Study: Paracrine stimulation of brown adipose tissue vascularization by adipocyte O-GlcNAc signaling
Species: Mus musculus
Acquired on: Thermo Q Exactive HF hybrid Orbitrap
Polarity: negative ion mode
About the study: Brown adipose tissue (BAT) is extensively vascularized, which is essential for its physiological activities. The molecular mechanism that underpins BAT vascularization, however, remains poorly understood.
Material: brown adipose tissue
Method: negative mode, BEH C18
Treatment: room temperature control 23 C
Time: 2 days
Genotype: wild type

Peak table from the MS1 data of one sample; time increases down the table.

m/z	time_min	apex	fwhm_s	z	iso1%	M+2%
403.171	8.83	6.8e4	3	-	-	-
325.155	8.83	4.3e4	3	-	-	-
556.326	8.83	3.6e4	3	-	-	-
127.015	8.83	2.1e4	434	-	-	-
333.135	8.84	2.8e5	3	1	11	7
350.125	8.84	2.5e5	3	1	11	-
323.106	8.84	6.0e4	3	-	-	-
540.272	8.84	5.5e4	3	1	26	-
401.123	8.84	5.3e4	3	-	-	-
341.212	8.84	2.8e4	3	-	-	-
329.189	8.84	1.7e4	4	-	-	-
413.155	8.84	1.3e4	7	-	-	-
183.009	8.84	1.2e4	6	-	-	-
380.205	8.86	1.2e5	3	1	20	-
362.158	8.86	1.2e5	6	1	23	-
353.186	8.86	8.6e4	3	1	13	22
294.884	8.86	4.1e4	3	3	49	-
266.147	8.86	3.8e4	3	-	-	-
585.290	8.86	3.4e4	3	-	-	-
339.215	8.86	3.1e4	5	-	-	-
73.304	8.86	2.4e4	3	-	-	-
516.272	8.86	1.7e4	4	-	-	-
292.228	8.86	1.6e4	4	-	-	-
448.193	8.86	1.3e4	3	-	-	-
331.204	8.87	1.9e5	4	1	18	31
431.202	8.87	1.6e5	5	1	21	-
73.808	8.87	1.3e5	4	-	-	-
379.210	8.87	1.1e5	3	1	16	23
339.235	8.87	9.3e4	3	1	20	-
615.371	8.87	6.7e4	3	-	-	-
347.199	8.87	5.9e4	3	-	-	-
499.189	8.87	4.6e4	4	1	24	-
73.809	8.87	3.7e4	3	-	-	-
613.446	8.87	3.7e4	3	-	-	-
447.197	8.87	3.4e4	3	-	-	-
396.200	8.87	2.8e4	5	-	-	-
74.059	8.87	2.5e4	3	-	-	-
421.174	8.87	2.4e4	5	-	-	-
369.181	8.87	2.0e4	3	-	-	-
338.238	8.87	1.8e4	3	-	-	-
567.178	8.87	1.6e4	4	-	-	-
395.152	8.87	1.4e4	4	-	-	-
417.102	8.87	1.4e4	4	-	-	-
347.241	8.87	1.3e4	3	-	-	-
681.435	8.87	1.3e4	3	-	-	-
355.112	8.88	1.6e5	4	1	17	31
74.290	8.88	1.2e5	4	-	-	-
617.296	8.88	1.1e5	3	1	34	-
183.010	8.88	6.2e4	4	-	-	-
296.806	8.88	4.2e4	3	3	67	-
74.290	8.88	3.5e4	4	-	-	-
595.313	8.88	3.2e4	3	-	-	-
683.360	8.88	2.9e4	3	-	-	-
255.196	8.88	2.9e4	10	-	-	-
183.013	8.88	2.5e4	3	-	-	-
74.540	8.88	2.1e4	4	-	-	-
381.114	8.88	1.9e4	4	-	-	-
751.348	8.88	1.6e4	3	-	-	-
425.096	8.88	1.4e4	6	-	-	-
357.247	8.88	1.3e4	9	-	-	-
433.128	8.89	2.2e5	5	1	17	5
501.115	8.89	7.4e4	7	1	22	-
423.099	8.89	3.8e4	5	-	-	-
527.315	8.89	2.9e4	3	-	-	-
569.103	8.89	2.8e4	7	-	-	-
473.120	8.89	2.4e4	5	-	-	-
450.118	8.89	2.2e4	4	-	-	-
685.285	8.89	2.1e4	3	1	38	-
541.107	8.89	1.6e4	6	-	-	-
349.166	8.89	1.4e4	4	-	-	-
312.971	8.89	1.2e4	5	-	-	-
269.212	8.90	1.6e5	3	1	14	-
313.238	8.90	3.5e4	4	-	-	-
389.265	8.90	2.8e4	4	-	-	-
491.086	8.90	2.1e4	7	-	-	-
409.166	8.90	1.2e4	6	-	-	-
314.968	8.90	1.2e4	4	-	-	-
340.249	8.91	2.3e5	4	1	19	-
362.247	8.91	2.2e5	4	1	18	29
372.275	8.91	1.1e5	4	1	22	-
497.167	8.92	1.7e4	11	-	-	-
307.228	8.92	1.7e4	4	-	-	-
189.077	8.92	1.2e4	16	-	-	-
540.272	8.93	2.6e4	5	-	-	-
284.223	8.93	1.3e4	4	-	-	-
305.943	8.93	1.3e4	14	-	-	-
257.131	8.94	2.5e4	3	-	-	-
99.009	8.94	1.6e4	279	-	-	-
319.191	8.94	1.5e4	16	-	-	-
378.918	8.94	1.2e4	16	-	-	-
311.184	8.95	1.7e5	3	1	14	-
386.272	8.95	1.3e5	3	1	19	-
328.174	8.95	8.4e4	3	-	-	-
379.171	8.95	4.4e4	3	-	-	-
238.932	8.95	3.2e4	15	-	-	-
301.155	8.95	2.2e4	3	-	-	-
375.247	8.95	1.6e4	3	-	-	-
127.040	8.95	1.2e4	52	-	-	-
115.921	8.96	1.5e5	95	-	-	-
376.243	8.96	6.0e4	3	1	15	30
330.220	8.96	4.3e4	3	-	-	-
403.262	8.96	3.2e4	3	-	-	-
385.275	8.96	2.7e4	3	-	-	-
101.934	8.96	2.4e4	62	-	-	-
340.266	8.96	2.0e4	3	-	-	-
331.228	8.97	9.9e4	2	-	-	-
288.953	8.97	7.5e4	14	-	-	-
157.012	8.98	3.7e4	15	-	-	-
92.928	8.98	3.0e4	16	-	-	-
278.924	8.98	2.7e4	14	-	-	-
447.197	8.98	2.4e4	3	-	-	-
424.928	8.98	2.2e4	9	-	-	-
333.938	8.98	1.3e4	10	-	-	-
248.960	8.99	1.4e5	15	-	-	-
247.170	8.99	1.0e5	4	1	17	-
260.958	8.99	3.0e4	14	-	-	-
328.945	8.99	2.9e4	14	-	-	-
411.215	9.00	1.2e5	3	1	25	-
174.002	9.00	6.5e4	14	-	-	-
428.205	9.00	5.4e4	3	-	-	-
503.315	9.00	4.6e4	3	-	-	-
356.940	9.00	4.2e4	15	-	-	-
479.202	9.00	3.6e4	2	-	-	-
401.186	9.00	2.3e4	3	-	-	-
567.258	9.00	1.9e4	3	-	-	-
325.217	9.00	1.9e4	3	-	-	-
346.911	9.00	1.6e4	14	-	-	-
396.933	9.00	1.6e4	13	-	-	-
285.218	9.01	8.1e4	4	1	19	-
220.965	9.01	6.8e4	15	-	-	-
661.277	9.01	2.9e4	3	-	-	-
306.919	9.01	2.6e4	16	-	-	-
379.204	9.01	2.1e4	3	1	27	-
511.248	9.01	1.4e4	3	-	-	-
387.234	9.01	1.2e4	3	-	-	-
362.941	9.01	1.2e4	14	-	-	-
130.944	9.02	6.6e4	109	-	-	-
331.204	9.02	2.2e4	3	-	-	-
288.941	9.02	1.9e4	2	-	-	-
333.220	9.02	1.8e4	5	-	-	-
286.944	9.02	1.6e4	2	-	-	-
327.254	9.02	1.6e4	6	-	-	-
240.929	9.02	1.3e4	14	-	-	-
146.983	9.02	1.2e4	25	-	-	-
223.170	9.03	2.3e5	2	1	15	-
79.808	9.03	8.3e4	2	-	-	-
339.215	9.03	1.6e4	2	-	-	-
455.202	9.04	2.2e5	3	1	26	-
355.204	9.04	2.1e5	3	1	20	26
377.186	9.04	1.5e5	3	1	25	28
291.196	9.04	1.1e5	7	1	20	-
661.445	9.04	1.0e5	2	-	-	-
363.235	9.04	8.5e4	3	-	-	-
523.189	9.04	8.2e4	3	1	26	-
323.168	9.04	8.1e4	16	-	-	-
301.217	9.04	7.4e4	3	1	21	-
417.228	9.04	5.1e4	3	-	-	-
445.174	9.04	4.2e4	3	-	-	-
367.212	9.04	3.3e4	2	-	-	-
80.059	9.04	3.2e4	2	-	-	-
179.108	9.04	2.9e4	3	-	-	-
591.177	9.04	2.5e4	3	-	-	-
513.160	9.04	2.3e4	2	-	-	-
472.192	9.04	2.0e4	2	-	-	-
403.189	9.04	1.7e4	2	-	-	-
317.212	9.05	1.7e5	3	1	22	18
283.228	9.05	3.9e4	4	-	-	-
653.387	9.05	2.8e4	2	-	-	-
362.238	9.05	2.1e4	2	-	-	-
477.184	9.05	2.0e4	3	-	-	-
285.243	9.05	1.9e4	4	-	-	-
545.171	9.05	1.7e4	2	-	-	-
611.285	9.05	1.6e4	2	-	-	-
382.221	9.05	1.4e4	6	-	-	-
74.312	9.05	1.3e4	6	-	-	-
98.939	9.05	1.2e4	33	-	-	-
330.220	9.06	8.2e4	5	1	16	35
365.231	9.06	6.4e4	7	1	17	-
433.218	9.06	2.4e4	7	-	-	-
361.199	9.06	2.2e4	3	-	-	-
358.260	9.07	4.5e4	6	1	22	-
348.231	9.07	2.3e4	5	-	-	-
342.265	9.09	7.9e4	3	-	-	-
332.236	9.09	6.5e4	3	1	23	-
377.161	9.09	2.1e4	3	-	-	-
593.274	9.09	1.6e4	3	-	-	-
165.041	9.10	8.3e4	3	-	-	-
685.263	9.10	2.4e4	3	-	-	-
452.922	9.10	1.5e4	5	-	-	-
661.276	9.11	4.3e4	3	1	29	-
334.206	9.11	3.7e4	3	-	-	-
343.228	9.13	1.4e5	3	1	24	-
313.238	9.13	1.4e5	5	1	20	-
195.953	9.13	1.7e4	96	-	-	-
381.226	9.13	1.4e4	4	-	-	-
311.543	9.14	3.6e4	4	-	-	-
781.305	9.14	3.0e4	3	-	-	-
505.101	9.14	2.9e4	8	-	-	-
487.135	9.14	2.6e4	8	-	-	-
234.150	9.14	2.4e4	3	-	-	-
